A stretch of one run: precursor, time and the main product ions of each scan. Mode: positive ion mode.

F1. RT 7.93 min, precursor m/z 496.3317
strong (>30%): 496.3280
medium (5-30%): 133.0876 159.9829 165.0435 202.9654 210.1167 226.9557 240.0059 358.3066 379.1956 381.2952 481.3521 493.8243 493.9746 494.2841 494.3195 494.3619 494.8237

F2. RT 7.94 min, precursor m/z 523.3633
strong (>30%): 487.3045 520.3125 521.3467 523.3575
medium (5-30%): 164.9438 250.1806 257.1142 268.1171 313.2781 339.2829 441.3631 453.8134 481.8669 509.0550 520.3987 520.4622 521.3076 521.4117

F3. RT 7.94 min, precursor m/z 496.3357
strong (>30%): 85.1003 158.9606 188.1084 226.9554 244.1771 327.2293 373.7119 381.3107 383.2961 384.1844 453.3474 463.1267 485.3365 493.8682 496.3321
medium (5-30%): 179.1425 185.1225 286.8799

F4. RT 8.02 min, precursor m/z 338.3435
strong (>30%): 95.0846 100.0764 109.0991 111.0816 111.1146 121.1053 133.9860 163.1477 199.1973 221.1137 256.9290 278.1647 296.3277 321.3074 322.3293

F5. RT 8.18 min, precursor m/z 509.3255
strong (>30%): 509.3271
medium (5-30%): 117.0891 133.0881 146.0905 189.1634 195.1236 221.1294 265.1398 276.9597 283.1848 327.1979 356.2811 439.1609 454.4419 463.4106 479.9753 502.6776 507.7470

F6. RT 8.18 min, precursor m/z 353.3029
strong (>30%): 353.3027
medium (5-30%): 95.0850 113.0781 131.0832 167.1843 176.0526 182.1020 235.0927 237.1188 240.9162 311.2756 313.2920 322.0521 331.3076 332.2984 351.0708 351.3428 351.3765

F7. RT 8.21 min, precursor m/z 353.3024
strong (>30%): 331.3038 353.3022
medium (5-30%): 91.9765 95.0129 101.0458 112.0691 113.0777 114.0846 129.0776 141.1068 240.8846 259.0280 273.9419 275.7983 288.9147 293.2682 311.0712 313.2973

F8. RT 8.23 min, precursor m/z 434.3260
strong (>30%): 434.3234
medium (5-30%): 161.1374 172.9994 175.1485 228.9519 247.0922 255.1032 288.9256 301.1378 363.9159 378.8593 388.3087 388.6932 410.2765 419.3769 420.3824 431.3228 432.7862

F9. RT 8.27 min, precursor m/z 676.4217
strong (>30%): 642.4221 642.9243 643.4258
medium (5-30%): 642.4879 643.9213 672.9305
weak (<5%): 177.1092 221.1446 276.1683 372.6974 620.9097 642.2566 653.4105 653.9166 671.5044 672.4323 673.4299 673.9354

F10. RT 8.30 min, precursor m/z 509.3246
strong (>30%): 509.3238
medium (5-30%): 133.0853 139.0379 218.8605 235.9652 245.1760 356.9114 377.3120 397.2164 397.2561 439.3519 448.2805 464.3007 480.3057 484.2672 501.6873 506.2996 506.4338

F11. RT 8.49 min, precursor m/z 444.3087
strong (>30%): 444.3065
medium (5-30%): 127.0748 158.9585 188.1035 226.9554 242.9455 243.9354 253.2895 265.1592 430.3363 441.3893 442.2338
weak (<5%): 133.0855 144.9341 235.1292 311.9391 329.2444 399.2293

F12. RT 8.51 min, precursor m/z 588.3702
strong (>30%): 554.3719 554.8754
medium (5-30%): 162.9397 226.1344 227.2004 245.9800 250.1934 291.2726 349.7968 383.0978 510.3620 532.3448 553.3913 554.3087 555.3722 555.8742 585.3771 585.8453

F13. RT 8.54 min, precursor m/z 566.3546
strong (>30%): 532.3591 532.8625
medium (5-30%): 131.0716 133.0853 158.9607 226.9529 230.9299 237.1918 362.7893 430.9116 457.5115 509.8230 532.4274 532.7703 533.3649 534.3567 562.8779 563.3650

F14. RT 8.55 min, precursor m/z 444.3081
strong (>30%): 444.3023
medium (5-30%): 85.0967 113.1477 128.9581 216.9200 226.9698 238.9135 276.1523 332.2897 378.3405 400.8040 441.3345 442.3253
weak (<5%): 129.1095 251.3116 399.1573

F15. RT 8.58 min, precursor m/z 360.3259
strong (>30%): 90.9746 158.9639 180.1716 226.9499 227.9594 303.9913 308.2505 321.9371 346.1608 351.3905 358.3140
medium (5-30%): 189.8912

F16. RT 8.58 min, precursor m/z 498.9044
strong (>30%): 158.9642 226.9485 329.6913 466.3192 466.8120 467.3193
medium (5-30%): 139.1621 156.9859 162.9549 227.9624 249.1814 362.9142 363.9303 396.1110 434.3632 444.3851 496.3161 497.3117

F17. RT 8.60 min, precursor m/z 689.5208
strong (>30%): 689.5167
weak (<5%): 117.0888 130.9872 166.1234 226.9515 244.1740 257.1525 272.1771 333.3015 360.3196 368.1043 406.3451 466.7805 649.0844 681.1762 686.7053 687.1483 687.6718

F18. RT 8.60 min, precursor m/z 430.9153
strong (>30%): 90.9753 117.0952 158.9628 226.9507 228.9586 309.1974 341.2090 419.4794 429.2425 429.3126
medium (5-30%): 90.9911 227.9565 259.1081 295.9379 320.8852 336.3257 362.9329 384.3482

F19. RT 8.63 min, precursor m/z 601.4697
strong (>30%): 601.4641
medium (5-30%): 147.1188 197.9676 219.1787 226.9511 263.1342 264.1401 265.1592 299.2461 325.2222 342.2982 430.8935 455.3327 467.8051 597.8840 598.4404 598.6838
weak (<5%): 267.1645

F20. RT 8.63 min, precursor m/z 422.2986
strong (>30%): 422.2932
medium (5-30%): 133.0901 158.9686 218.9168 234.8122 238.2226 282.9328 288.9190 289.0441 378.2404 379.9365

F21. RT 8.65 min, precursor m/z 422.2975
strong (>30%): 422.3005
medium (5-30%): 171.1364 198.1470 226.9554 240.9134 256.7104 284.8533 286.8507 336.3488 376.3285 395.9462 420.1534 420.3059 420.3369 420.4347
weak (<5%): 246.8113 339.1523

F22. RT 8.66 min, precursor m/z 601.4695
strong (>30%): 601.4669
medium (5-30%): 226.9484 263.1251
weak (<5%): 90.9758 205.1991 264.1465 309.9086 312.3046 325.2114 325.8896 385.1841 430.9269 437.2831 493.3393 536.8709 578.0320 597.9109 599.4338

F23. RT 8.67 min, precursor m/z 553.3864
strong (>30%): 553.3829
medium (5-30%): 247.9089 271.1419 314.2724 324.9102 326.3134 406.3302 414.2555 462.8755 485.8449 493.4763 495.7276 510.4619 518.8317 524.6327 535.4571 543.9123 550.6314

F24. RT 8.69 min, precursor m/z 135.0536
strong (>30%): 112.0714 135.0516
medium (5-30%): 93.0614 117.9083

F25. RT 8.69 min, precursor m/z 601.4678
strong (>30%): 601.4667
medium (5-30%): 226.9503 586.7816 598.4143
weak (<5%): 196.9809 230.9272 245.2043 263.2195 264.1335 332.9827 362.9132 407.3007 430.8932 492.6986 579.1464 598.7466 598.9922 599.4398

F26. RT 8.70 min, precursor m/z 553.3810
strong (>30%): 553.3841
medium (5-30%): 117.0912 133.0831 133.1015 158.9660 167.7942 213.1085 263.1162 274.1532 318.2726 359.7656 406.3380 464.7555 488.3818 535.4706 550.3271 550.6231 551.8118

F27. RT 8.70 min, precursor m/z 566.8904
strong (>30%): 89.0646 109.1015 158.9935 226.9532 235.1443 294.9300 362.9227 380.9021 430.9064 531.3602
medium (5-30%): 158.9636 186.1255 264.2757 271.1680 310.2972 360.3128 363.9120 466.8717

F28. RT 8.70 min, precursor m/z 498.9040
strong (>30%): 226.9516
medium (5-30%): 90.9762 158.9715 184.8930 227.9568 284.1215 294.1279 294.9422 320.8573 333.9270 351.3501 355.2792 427.3500 435.3303 443.3132 463.3503 482.3657 497.3486

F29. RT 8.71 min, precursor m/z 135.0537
strong (>30%): 135.0538
medium (5-30%): 82.3780 109.9906 115.5342 129.6686

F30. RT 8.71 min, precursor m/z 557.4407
strong (>30%): 557.4418
medium (5-30%): 216.9261 226.9525 354.9126 379.9021 486.3937 497.2705 515.3362 553.8790 554.3823 554.8817 555.0601 555.3413
weak (<5%): 329.1872 361.3184 422.8770 527.8591 531.4980

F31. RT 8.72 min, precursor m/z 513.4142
strong (>30%): 513.4152
medium (5-30%): 162.9302 226.9515 299.7903 308.8735 381.0426 383.3250 388.3176 466.4001 469.3383 483.3587 511.3302
weak (<5%): 262.8684 275.1690 363.0785 367.3392 376.3132 416.3098

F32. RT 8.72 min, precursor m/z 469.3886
strong (>30%): 469.3878
medium (5-30%): 135.0501 184.8879 247.8717 336.2030 346.9507 360.3258 369.4234 383.2783 397.9553 413.2718 451.1372 458.8711 461.6916 463.3512 466.3218 467.1564 467.4788

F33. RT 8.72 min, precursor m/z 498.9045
strong (>30%): 90.9759 158.9666 184.8961 226.9525 362.9296 434.3814
medium (5-30%): 108.9522 159.9634 162.0529 225.8930 226.9824 263.1232 294.9408 298.9163 301.2074 430.8941 457.2664 465.0738

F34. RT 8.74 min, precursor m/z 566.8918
strong (>30%): 140.0203 158.9645 167.1433 182.0914 192.0246 219.1731 226.9480 227.9452 244.9588 294.9491 362.9265 364.9187 407.1810 430.9129 519.2852 525.2074 542.7817 564.3765

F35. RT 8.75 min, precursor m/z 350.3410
strong (>30%): 350.3400
medium (5-30%): 127.1175 210.1836 216.9322 226.9554 240.0652 267.1193 275.7730 280.9928 281.9604 284.2997 321.3229 348.1371

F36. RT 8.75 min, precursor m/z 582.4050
strong (>30%): 582.4054
medium (5-30%): 108.0862 184.8852 221.1148 226.9541 228.9552 242.9272 343.2338 362.9344 363.1428 417.8084 446.8890 447.8944 504.7984 512.8063 547.0437 553.3837 565.1422

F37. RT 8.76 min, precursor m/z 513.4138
strong (>30%): 513.4165
medium (5-30%): 158.9536 164.1024 197.0173 226.9491 235.1201 242.9394 244.9772 250.1814 261.1453 295.0873 378.8943 481.3183 483.3669 499.0988 504.7309 506.8063 510.8383

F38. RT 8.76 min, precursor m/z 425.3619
strong (>30%): 425.3569
medium (5-30%): 109.1037 158.9736 223.7783 263.1357 315.9565 340.9565 373.8783 379.3397 382.3322 394.3524 423.2856 423.3388

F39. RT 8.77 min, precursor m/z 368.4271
strong (>30%): 109.0995 368.4259
medium (5-30%): 294.1554 295.1933 298.8815 301.2104 325.2294 358.0966 366.3978

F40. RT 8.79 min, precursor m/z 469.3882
strong (>30%): 469.3862
medium (5-30%): 84.9098 167.0891 178.0851 182.0913 184.8904 197.9816 226.9492 250.1782 322.8200 360.3319 381.9240 395.3088 423.2119 427.2805 464.4730 466.5499 467.3793

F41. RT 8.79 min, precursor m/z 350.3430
strong (>30%): 213.0477 235.1262 350.3458
medium (5-30%): 109.0996 142.1178 153.0835 158.9661 245.1827 289.1489 321.3223 322.3163 333.3097 348.3260

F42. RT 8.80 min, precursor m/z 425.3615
strong (>30%): 425.3587
medium (5-30%): 108.0551 242.9208 250.7700 286.9009 310.7671 336.3266 385.1803 387.1618 423.3105 423.3920
weak (<5%): 232.1258 401.9761

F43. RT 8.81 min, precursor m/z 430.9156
strong (>30%): 158.9633 226.9543 235.2420 294.9390 362.9279
medium (5-30%): 78.0110 90.9742 175.1094 184.8957 199.7822 295.9488 311.2965 363.9348 388.3090 388.3560 417.1535 429.3135 429.3722

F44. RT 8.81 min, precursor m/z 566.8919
strong (>30%): 158.9635 226.9505 294.9556 362.9298 430.9072 564.3755
medium (5-30%): 87.0434 149.1132 158.9911 295.9453 296.2876 363.9196 416.2076 420.1894 430.9437 498.9025 563.8276 564.6354

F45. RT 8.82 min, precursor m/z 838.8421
strong (>30%): 226.9527 362.9220
medium (5-30%): 135.0382 244.1653 350.7279 406.3390 430.9222 468.8722 525.3524 702.8668 745.1686 788.2686 796.8128 806.8826 812.5760 813.4039 822.1285 835.5796

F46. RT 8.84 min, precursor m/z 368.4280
strong (>30%): 368.4269
medium (5-30%): 98.0952 114.0893 123.1177 153.9165 185.8899 190.0207 302.1331 310.1646 311.2268 320.8579 323.2457 325.3373 335.2628 350.1923 359.8869 366.3639

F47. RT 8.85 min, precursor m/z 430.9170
strong (>30%): 226.9510
medium (5-30%): 90.9750 139.1438 153.8894 158.9637 226.9904 227.0392 228.9522 294.9407 327.9649 338.3491 338.3763 363.0822 384.3470 411.3736 429.2499 429.3208 429.3808

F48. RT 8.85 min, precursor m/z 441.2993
strong (>30%): 394.3212 441.2981
medium (5-30%): 90.9800 111.0758 161.1326 315.1654 325.8182 342.9759 350.2965 375.1488 387.1308 399.4443 401.2271 404.7085 406.2103 439.3405 439.3697

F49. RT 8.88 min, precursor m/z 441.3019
strong (>30%): 441.3020
medium (5-30%): 90.9762 126.1304 167.1920 203.0225 212.1168 226.9551 243.9479 413.9144 438.3568 438.4027 438.7733

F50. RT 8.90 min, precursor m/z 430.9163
strong (>30%): 158.9652 226.9524
medium (5-30%): 90.9748 133.0806 145.0966 179.0228 189.1273 228.9514 229.7435 294.9317 311.2958 312.3034 323.2766 338.3421 343.7560 362.9204 388.3409 429.3760

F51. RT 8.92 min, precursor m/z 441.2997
strong (>30%): 439.3514 441.2981
medium (5-30%): 90.9759 158.9713 184.8926 226.9485 239.0761 263.1286 303.1768 315.1642 357.1478 370.2481 373.1584 381.3012 438.4764 439.1847 439.2681 439.3889

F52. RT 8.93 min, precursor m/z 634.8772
strong (>30%): 158.9642 226.9518 362.9210 430.9079 498.8918
medium (5-30%): 90.9759 187.1386 216.9285 261.1450 278.3376 363.9323 370.2902 406.3297 498.9214 499.4352 591.6467 631.4408 632.0257

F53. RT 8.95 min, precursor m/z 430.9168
strong (>30%): 158.9604 226.9519
medium (5-30%): 90.9754 163.1583 170.0014 227.9687 228.9607 280.2591 292.9249 319.2915 338.3442 338.3864 362.9275 388.2774 428.3906 429.1072 429.3256 429.3833

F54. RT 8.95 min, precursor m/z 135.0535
strong (>30%): 106.0670 107.0628 135.0531

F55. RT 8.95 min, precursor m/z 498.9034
strong (>30%): 158.9653 226.9514
medium (5-30%): 90.9752 105.0310 148.9990 165.0590 226.9968 245.7807 265.9529 275.1452 294.9386 320.8611 362.9340 432.9142 496.5599 496.8170 497.2205 497.3657

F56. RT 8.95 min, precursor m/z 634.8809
strong (>30%): 226.9494 430.9082
medium (5-30%): 90.9761 158.9627 173.0411 251.1635 277.1811 293.9708 294.9435 301.1410 363.0018 406.3318 415.4772 438.3063 498.9062 598.4105 622.6614 632.2716

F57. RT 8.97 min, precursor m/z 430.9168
strong (>30%): 90.9759 226.9516
medium (5-30%): 90.9903 107.9680 109.0973 158.9649 172.0978 188.1195 294.9455 320.2943 327.9604 338.3394 362.9237 370.1221 384.0639 388.3248 429.3095 429.3840

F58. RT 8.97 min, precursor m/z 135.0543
strong (>30%): 85.1921 135.0503
medium (5-30%): 111.1887

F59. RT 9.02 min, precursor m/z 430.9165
strong (>30%): 158.9668 226.9515
medium (5-30%): 90.9765 184.8903 226.9940 227.2667 227.9691 228.9549 229.7742 238.0691 294.9369 311.2888 329.1505 338.3538 360.1732 381.1701 429.2991 429.3277

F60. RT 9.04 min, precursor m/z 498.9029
strong (>30%): 226.9527
medium (5-30%): 90.9777 158.9631 184.8818 227.9624 231.0628 235.1378 292.9619 294.9385 296.9652 320.8709 324.7265 349.2871 362.9266 423.3458 430.9047 441.2879 497.3911

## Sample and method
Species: Homo sapiens
Instrument: maXis
Study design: Skin molecules were sampled by swabbing the hands of volunteers and their mobile phones to test whether traces of a person can be detected on objects. Runs cover several hand samples per volunteer plus one phone sample.
Clinical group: healthy
Extract: ethanol-water (1:1)
Method: C18 reverse phase, ESI positive, maXis
Material: hand skin swab
Data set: Trace detection of skin molecules on objects Volunteers 1-11 MS/MS Data
